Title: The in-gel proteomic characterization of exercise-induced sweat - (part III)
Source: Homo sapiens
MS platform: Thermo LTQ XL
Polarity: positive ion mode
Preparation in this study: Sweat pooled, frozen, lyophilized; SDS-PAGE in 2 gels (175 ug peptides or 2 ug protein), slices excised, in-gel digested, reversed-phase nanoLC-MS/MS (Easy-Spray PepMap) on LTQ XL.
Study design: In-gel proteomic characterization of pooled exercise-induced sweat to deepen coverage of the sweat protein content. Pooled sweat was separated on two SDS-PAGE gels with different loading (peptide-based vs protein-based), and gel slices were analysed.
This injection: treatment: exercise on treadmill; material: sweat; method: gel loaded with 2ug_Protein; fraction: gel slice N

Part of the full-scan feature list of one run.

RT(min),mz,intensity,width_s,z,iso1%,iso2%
10.37,642.880,6.6e3,76,-,-,-
10.37,372.928,6.5e3,129,-,-,-
10.37,663.858,6.1e3,83,-,-,-
10.37,982.897,4.8e3,68,-,-,-
10.49,568.883,1.8e4,250,-,-,-
10.49,659.880,1.6e4,280,-,-,-
10.49,774.851,8.9e3,272,-,-,-
10.49,558.875,7.5e3,76,-,-,-
10.49,470.947,6.8e3,76,-,-,-
10.49,486.919,6.2e3,159,-,-,-
10.49,577.899,5.9e3,151,-,-,-
10.49,390.977,5.8e3,83,-,-,-
10.49,752.856,5.4e3,159,-,-,-
10.49,351.957,5.0e3,174,-,-,-
10.49,374.924,4.6e3,98,-,-,-
10.62,924.888,1.8e4,174,-,-,-
10.62,756.876,1.6e4,174,-,-,-
10.62,1367.802,1.6e4,121,-,-,-
10.62,997.844,9.9e3,182,-,-,-
10.62,541.916,9.5e3,242,-,-,-
10.62,582.854,8.5e3,196,-,-,-
10.62,986.831,7.6e3,106,-,-,-
10.62,565.895,7.1e3,227,-,-,-
10.62,807.934,6.8e3,84,-,-,-
10.62,826.785,6.8e3,76,-,-,-
10.62,673.884,6.1e3,38,-,-,-
10.62,591.850,6.0e3,235,-,-,-
10.62,1159.826,5.5e3,30,-,-,-
10.62,700.873,5.3e3,114,-,-,-
10.74,791.877,1.9e4,272,-,-,-
10.74,839.820,1.4e4,144,-,-,-
10.74,1353.806,9.1e3,69,-,-,-
10.74,754.917,7.9e3,220,-,-,-
10.74,890.892,7.6e3,99,-,-,-
10.74,472.901,6.9e3,160,-,-,-
10.74,1044.817,6.7e3,99,-,-,-
10.74,1237.792,6.3e3,46,-,-,-
10.74,618.906,5.5e3,212,-,-,-
10.74,373.097,4.7e3,38,-,-,-
10.87,957.785,1.7e4,175,-,-,-
10.87,714.886,1.6e4,220,-,-,-
10.87,522.909,1.6e4,250,-,-,-
10.87,1006.820,1.6e4,129,-,-,-
10.87,614.882,1.4e4,302,-,-,-
10.87,958.914,1.4e4,99,-,-,-
10.87,732.898,9.6e3,235,-,-,-
10.87,829.843,9.1e3,189,-,-,-
10.87,905.864,8.2e3,129,-,-,-
10.87,845.788,5.4e3,212,-,-,-
10.87,739.894,4.6e3,68,-,-,-
11.00,734.892,1.5e4,235,-,-,-
11.00,713.902,1.3e4,257,-,-,-
11.00,660.853,1.3e4,242,-,-,-
11.00,506.887,1.2e4,106,-,-,-
11.00,736.868,1.2e4,99,-,-,-
11.00,1384.830,9.9e3,129,-,-,-
11.00,1019.859,9.7e3,84,-,-,-
11.00,425.944,7.9e3,227,-,-,-
11.00,1332.758,7.8e3,69,-,-,-
11.00,812.890,7.2e3,242,-,-,-
11.00,861.804,7.0e3,167,-,-,-
11.00,383.917,6.1e3,235,-,-,-
11.00,619.916,5.4e3,31,-,-,-
11.00,1220.769,4.6e3,53,-,-,-
11.13,699.904,1.8e4,265,-,-,-
11.13,681.863,1.7e4,343,-,-,-
11.13,924.849,1.7e4,76,-,-,-
11.13,1055.899,1.6e4,235,-,-,-
11.13,738.866,1.6e4,175,-,-,-
11.13,694.950,1.5e4,227,-,-,-
11.13,1079.836,1.3e4,99,-,-,-
11.13,1080.857,1.3e4,61,-,-,-
11.13,406.935,1.3e4,235,-,-,-
11.13,1140.800,1.3e4,76,-,-,-
11.13,1236.784,1.2e4,129,-,-,-
11.13,596.871,1.2e4,182,-,-,-
11.13,1230.862,1.2e4,121,-,-,-
11.13,709.813,1.1e4,265,-,-,-
11.13,1142.796,1.1e4,190,-,-,-
11.13,1463.783,1.1e4,197,-,-,-
11.13,485.936,1.0e4,287,-,-,-
11.13,687.832,8.9e3,235,-,-,-
11.13,564.968,8.1e3,174,-,-,-
11.13,721.886,7.6e3,137,-,-,-
11.13,773.868,6.8e3,69,-,-,-
11.13,506.906,6.5e3,144,-,-,-
11.13,1164.782,6.1e3,38,-,-,-
11.26,1238.777,2.0e4,76,-,-,-
11.26,678.869,1.8e4,159,-,-,-
11.26,687.976,1.7e4,287,-,-,-
11.26,807.905,1.6e4,152,-,-,-
11.26,808.902,1.5e4,84,-,-,-
11.26,538.952,1.5e4,257,-,-,-
11.26,582.904,1.4e4,265,-,-,-
11.26,846.916,1.2e4,76,-,-,-
11.26,1503.778,1.1e4,76,-,-,-
11.26,1001.862,1.0e4,61,-,-,-
11.26,1003.862,1.0e4,250,-,-,-
11.26,1089.933,9.4e3,190,-,-,-
11.26,1082.805,9.0e3,76,-,-,-
11.26,952.840,8.8e3,242,-,-,-
11.26,585.911,8.3e3,137,-,-,-
11.26,1358.760,7.6e3,144,-,-,-
11.26,1290.840,7.5e3,84,-,-,-
11.26,1000.878,6.1e3,114,-,-,-
11.39,940.902,1.9e4,197,-,-,-
11.39,697.887,1.8e4,136,-,-,-
11.39,700.850,1.8e4,98,-,-,-
11.39,814.839,1.8e4,317,-,-,-
11.39,1372.757,1.7e4,106,-,-,-
11.39,874.840,1.7e4,211,-,-,-
11.39,543.907,1.5e4,309,-,-,-
11.39,1374.757,1.4e4,69,-,-,-
11.39,854.833,1.3e4,265,-,-,-
11.39,988.810,1.3e4,114,-,-,-
11.39,1500.817,1.3e4,83,-,-,-
11.39,677.887,1.3e4,280,-,-,-
11.39,1498.824,1.2e4,31,-,-,-
11.39,470.892,1.2e4,121,-,-,-
11.39,1090.915,1.2e4,114,1,75,-
11.39,1276.776,1.1e4,84,-,-,-
11.39,1468.739,1.0e4,84,-,-,-
11.39,694.901,1.0e4,189,-,-,-
11.39,812.858,9.7e3,250,-,-,-
11.39,440.910,9.4e3,310,-,-,-
11.39,604.884,9.2e3,235,-,-,-
11.39,1255.806,9.1e3,54,-,-,-
11.39,693.856,8.2e3,31,-,-,-
11.39,661.878,7.9e3,190,-,-,-
11.39,751.918,7.8e3,250,-,-,-
11.39,1020.888,7.2e3,54,-,-,-
11.39,1175.824,6.5e3,99,-,-,-
11.39,603.922,6.3e3,227,-,-,-
11.51,1056.892,1.9e4,257,-,-,-
11.51,1369.798,1.7e4,69,-,-,-
11.51,528.869,1.7e4,121,-,-,-
11.51,1046.795,1.6e4,120,-,-,-
11.51,561.911,1.6e4,295,-,-,-
11.51,922.887,1.6e4,182,-,-,-
11.51,963.868,1.6e4,114,-,-,-
11.51,842.866,1.6e4,128,-,-,-
11.51,580.908,1.6e4,272,-,-,-
11.51,1235.816,1.5e4,91,-,-,-
11.51,432.894,1.4e4,375,-,-,-
11.51,1096.887,1.3e4,106,-,-,-
11.51,1508.732,1.3e4,69,-,-,-
11.51,1212.852,1.3e4,84,-,-,-
11.51,1601.756,1.2e4,68,-,-,-
11.51,884.838,1.2e4,99,-,-,-
11.51,979.833,1.2e4,91,-,-,-
11.51,1462.819,1.1e4,53,-,-,-
11.51,826.910,1.1e4,136,-,-,-
11.51,965.842,1.1e4,129,-,-,-
11.51,1465.781,1.1e4,91,-,-,-
11.51,362.939,9.5e3,112,-,-,-
11.51,1214.831,9.3e3,61,-,-,-
11.51,853.870,9.3e3,106,-,-,-
11.51,1253.811,8.6e3,91,-,-,-
11.51,1028.799,8.0e3,69,-,-,-
11.51,728.874,7.9e3,121,-,-,-
11.64,915.961,1.9e4,99,-,-,-
11.64,833.859,1.8e4,182,-,-,-
11.64,1217.805,1.7e4,82,-,-,-
11.64,746.885,1.7e4,121,-,-,-
11.64,1346.833,1.3e4,61,-,-,-
11.64,1596.800,1.3e4,99,-,-,-
11.64,1360.871,1.3e4,137,-,-,-
11.64,606.866,1.2e4,129,-,-,-
11.64,871.857,1.1e4,61,-,-,-
11.64,1353.770,1.1e4,30,-,-,-
11.64,1606.715,1.1e4,53,-,-,-
11.64,1036.886,1.1e4,160,-,-,-
11.64,1348.824,1.1e4,38,-,-,-
11.64,1505.776,1.1e4,91,-,-,-
11.64,1371.793,1.0e4,53,-,-,-
11.64,563.915,1.0e4,153,-,-,-
11.64,795.849,9.8e3,99,-,-,-
11.64,830.895,9.3e3,265,-,-,-
11.64,998.824,8.8e3,99,-,-,-
11.64,1072.904,8.0e3,84,-,-,-
11.64,1386.823,7.9e3,144,-,-,-
11.64,405.951,7.9e3,219,-,-,-
11.64,953.809,7.2e3,46,-,-,-
11.76,1200.782,1.8e4,68,-,-,-
11.76,1467.776,1.8e4,75,-,-,-
11.76,910.820,1.7e4,189,-,-,-
11.76,1124.785,1.7e4,91,-,-,-
11.76,980.816,1.4e4,91,1,62,69
11.76,912.821,1.4e4,90,-,-,-
11.76,524.898,1.4e4,164,-,-,-
11.76,582.889,1.4e4,257,-,-,-
11.76,849.875,1.3e4,106,-,-,-
11.76,1472.731,1.3e4,52,-,-,-
11.76,1134.800,1.2e4,37,-,-,-
11.76,566.874,1.2e4,136,-,-,-
11.76,1349.809,1.1e4,91,1,55,-
11.76,948.818,1.0e4,136,1,72,-
11.76,1130.758,1.0e4,90,-,-,-
11.76,971.814,9.9e3,98,-,-,-
11.76,1093.827,8.9e3,45,-,-,-
11.76,1030.798,8.2e3,154,-,-,-
11.76,1480.812,6.2e3,84,-,-,-
11.89,696.826,1.9e4,105,-,-,-
11.89,1008.817,1.9e4,182,-,-,-
11.89,1240.773,1.8e4,128,-,-,-
11.89,914.797,1.7e4,68,-,-,-
11.89,1144.790,1.6e4,121,-,-,-
11.89,1219.788,1.2e4,68,-,-,-
11.89,1380.705,1.2e4,30,-,-,-
11.89,1106.792,1.2e4,120,-,-,-
11.89,1604.713,1.1e4,84,-,-,-
11.89,960.831,1.1e4,76,-,-,-
11.89,1510.723,1.0e4,68,-,-,-
11.89,836.815,9.8e3,98,-,-,-
11.89,972.800,8.9e3,106,-,-,-
11.89,1391.779,8.8e3,68,-,-,-
11.89,1616.791,8.7e3,53,-,-,-
11.89,869.884,8.3e3,272,-,-,-
11.89,1268.780,7.8e3,99,-,-,-
12.01,858.804,1.9e4,90,-,-,-
12.01,850.808,1.7e4,112,-,-,-
12.01,856.826,1.6e4,105,-,-,-
12.01,1218.741,1.5e4,82,-,-,-
12.01,1118.782,1.4e4,97,-,-,-
12.01,618.853,1.3e4,139,-,-,-
12.01,1202.772,1.2e4,60,-,-,-
12.01,827.845,1.2e4,139,-,-,-
12.01,664.836,1.0e4,180,-,-,-
12.01,1262.755,9.7e3,37,-,-,-
12.01,824.855,7.6e3,91,-,-,-
12.14,796.830,1.9e4,136,-,-,-
12.14,964.802,1.8e4,97,-,-,-
12.14,1066.796,1.7e4,143,-,-,-
12.14,1376.751,1.6e4,53,-,-,-
12.14,1126.783,1.5e4,67,-,-,-
12.14,1101.840,1.5e4,99,-,-,-
12.14,1242.763,1.4e4,106,-,-,-
12.14,1085.807,1.3e4,98,-,-,-
12.14,813.857,1.2e4,106,-,-,-
12.14,994.782,1.2e4,98,-,-,-
12.14,956.778,1.1e4,111,-,-,-
12.14,1338.749,1.1e4,90,-,-,-
12.14,876.813,1.0e4,98,-,-,-
12.14,1258.734,9.6e3,60,-,-,-
12.14,709.880,8.3e3,60,-,-,-
12.14,372.099,7.7e3,89,-,-,-
12.26,820.811,1.8e4,97,-,-,-
12.26,782.800,1.7e4,105,-,-,-
12.26,1204.759,1.6e4,74,-,-,-
12.26,754.827,1.2e4,90,-,-,-
12.26,963.815,1.2e4,37,-,-,-
12.26,568.870,1.2e4,145,-,-,-
12.26,854.787,1.1e4,82,-,-,-
12.26,888.810,1.1e4,121,-,-,-
12.26,1098.780,1.0e4,60,-,-,-
12.26,421.002,8.7e3,97,-,-,-
12.26,1233.778,8.5e3,45,-,-,-
12.26,1360.717,8.4e3,60,-,-,-
12.26,480.902,7.9e3,226,-,-,-
12.26,890.809,7.6e3,52,-,-,-
12.26,846.792,7.6e3,75,-,-,-
12.26,691.874,6.9e3,118,-,-,-
12.26,851.841,6.9e3,82,-,-,-
12.39,720.853,1.8e4,120,-,-,-
12.39,1082.770,1.7e4,85,-,-,-
12.39,932.806,1.7e4,113,-,-,-
12.39,992.802,1.5e4,82,-,-,-
12.39,986.784,1.4e4,123,-,-,-
12.39,1234.762,1.4e4,89,-,-,-
12.39,1256.741,1.2e4,60,-,-,-
12.39,843.879,1.1e4,113,-,-,-
12.39,944.806,1.0e4,90,-,-,-
12.39,507.891,7.4e3,96,-,-,-
12.51,1236.750,1.8e4,93,-,-,-
12.51,588.854,1.8e4,134,-,-,-
12.51,428.916,1.6e4,250,-,-,-
12.51,860.806,1.4e4,118,-,-,-
12.51,1068.797,1.4e4,162,-,-,-
12.51,718.814,1.3e4,155,-,-,-
12.51,866.780,1.2e4,97,-,-,-
12.51,1124.750,1.2e4,95,-,-,-
12.51,1087.789,1.1e4,128,-,-,-
12.51,590.851,1.0e4,136,-,-,-
12.51,1006.786,9.9e3,58,-,-,-
12.63,988.783,1.9e4,120,-,-,-
12.63,966.798,1.2e4,66,-,-,-
12.63,934.801,1.1e4,108,-,-,-
12.63,830.767,1.0e4,67,-,-,-
12.63,756.826,9.3e3,84,-,-,-
12.63,577.897,8.3e3,78,-,-,-
12.63,630.818,6.4e3,55,-,-,-
12.76,796.850,2.0e4,125,-,-,-
12.76,576.885,1.6e4,128,-,-,-
12.76,975.834,9.8e3,59,-,-,-
12.76,984.805,8.6e3,75,-,-,-
12.88,678.820,1.7e4,48,-,-,-
12.88,870.819,1.4e4,90,-,-,-
12.88,454.899,1.2e4,47,-,-,-
12.88,800.826,1.1e4,132,-,-,-
12.88,985.819,1.1e4,90,-,-,-
12.88,638.859,1.1e4,162,-,-,-
12.88,1000.775,8.2e3,60,-,-,-
12.88,970.874,7.7e3,25,-,-,-
12.88,848.836,7.1e3,40,-,-,-
13.00,580.863,1.5e4,142,-,-,-
13.00,666.832,1.5e4,105,-,-,-
13.00,962.780,1.4e4,132,-,-,-
13.00,444.887,1.1e4,141,-,-,-
13.00,1063.845,1.0e4,126,-,-,-
13.00,718.836,1.0e4,44,-,-,-
13.00,489.054,9.0e3,217,-,-,-
13.00,1098.748,8.6e3,65,-,-,-
13.00,688.810,6.7e3,26,-,-,-
13.05,722.851,1.7e4,140,-,-,-
13.05,544.894,1.1e4,71,-,-,-
13.05,698.828,1.1e4,84,-,-,-
13.05,932.824,1.0e4,58,-,-,-
13.05,602.846,9.8e3,81,-,-,-
13.05,505.103,7.7e3,210,-,-,-
13.05,659.896,7.2e3,32,-,-,-
13.05,369.121,6.4e3,42,-,-,-
13.05,494.869,6.0e3,83,-,-,-
13.13,690.827,1.9e4,117,-,-,-
13.13,614.839,1.3e4,203,-,-,-
13.13,796.787,9.9e3,126,-,-,-
13.13,540.869,9.2e3,91,-,-,-
13.13,794.811,8.5e3,86,-,-,-
13.13,848.795,8.4e3,93,-,-,-
13.13,1232.726,7.7e3,44,-,-,-
13.13,602.875,7.4e3,76,-,-,-
13.13,966.739,6.6e3,29,-,-,-
13.23,950.769,1.2e4,22,-,-,-
13.23,418.994,1.1e4,224,-,-,-
13.23,578.881,9.8e3,126,-,-,-
13.23,661.876,6.9e3,80,-,-,-
13.31,702.863,1.8e4,65,-,-,-
13.31,812.822,1.0e4,59,-,-,-
13.31,660.814,7.7e3,121,-,-,-
13.36,838.777,8.3e3,35,-,-,-
13.42,482.854,9.1e3,150,-,-,-
13.42,845.788,7.8e3,91,-,-,-
13.52,927.873,9.9e3,93,-,-,-
13.52,561.873,8.1e3,45,-,-,-
13.52,700.868,7.8e3,42,-,-,-
13.52,1088.783,7.4e3,29,-,-,-
13.52,659.879,7.4e3,61,-,-,-
13.52,594.922,4.8e3,28,-,-,-
13.62,441.922,1.6e4,210,-,-,-
13.62,1234.722,6.1e3,37,-,-,-
13.62,447.115,4.4e3,29,-,-,-
13.69,702.802,1.2e4,116,-,-,-
13.69,410.913,8.1e3,97,-,-,-
13.69,421.001,7.0e3,125,-,-,-
13.69,542.847,5.2e3,32,-,-,-
13.77,642.868,7.8e3,34,-,-,-
13.77,408.917,7.4e3,65,-,-,-
13.77,658.838,5.2e3,19,-,-,-
13.84,519.137,8.0e3,180,-,-,-
13.84,509.872,5.4e3,72,-,-,-
13.84,612.871,5.1e3,34,-,-,-
13.84,376.876,5.1e3,24,-,-,-
13.90,436.966,5.9e3,53,-,-,-
13.90,846.793,5.6e3,15,-,-,-
13.93,554.853,1.0e4,158,-,-,-
13.93,571.877,8.7e3,85,-,-,-
13.93,428.889,5.5e3,56,-,-,-
13.98,576.842,1.4e4,119,-,-,-
13.98,460.917,8.1e3,64,-,-,-
13.98,718.831,6.8e3,46,-,-,-
13.98,556.886,6.8e3,69,-,-,-
13.98,373.080,6.1e3,124,-,-,-
14.06,708.839,1.3e4,166,-,-,-
14.06,812.823,5.9e3,29,-,-,-
14.09,524.898,9.9e3,31,-,-,-
14.09,612.811,7.6e3,80,-,-,-
14.09,686.817,7.3e3,87,-,-,-
14.15,440.868,8.7e3,116,-,-,-
14.15,416.870,8.0e3,25,-,-,-
14.15,698.828,6.7e3,32,-,-,-
14.25,566.825,1.7e4,135,-,-,-
14.25,630.818,6.3e3,39,-,-,-
14.25,618.831,6.2e3,87,-,-,-
14.25,439.866,5.0e3,49,-,-,-
14.35,442.906,1.0e4,187,-,-,-
14.46,430.887,9.9e3,126,-,-,-
14.46,712.818,9.7e3,52,-,-,-
14.46,706.800,7.5e3,107,-,-,-
14.58,369.121,5.4e3,74,-,-,-
14.66,408.879,1.1e4,177,-,-,-
14.66,448.863,7.6e3,91,-,-,-
14.66,446.926,4.5e3,29,-,-,-
14.76,430.852,1.5e4,148,-,-,-
15.03,733.364,1.2e4,108,-,-,-
15.16,734.338,1.2e4,88,-,-,-
15.16,613.948,1.1e4,43,-,-,-
15.16,830.327,1.1e4,90,-,-,-
15.16,555.914,8.7e3,210,-,-,-
15.26,712.356,1.8e4,100,1,44,-
15.26,775.301,1.1e4,77,-,-,-
15.26,653.313,8.8e3,56,-,-,-
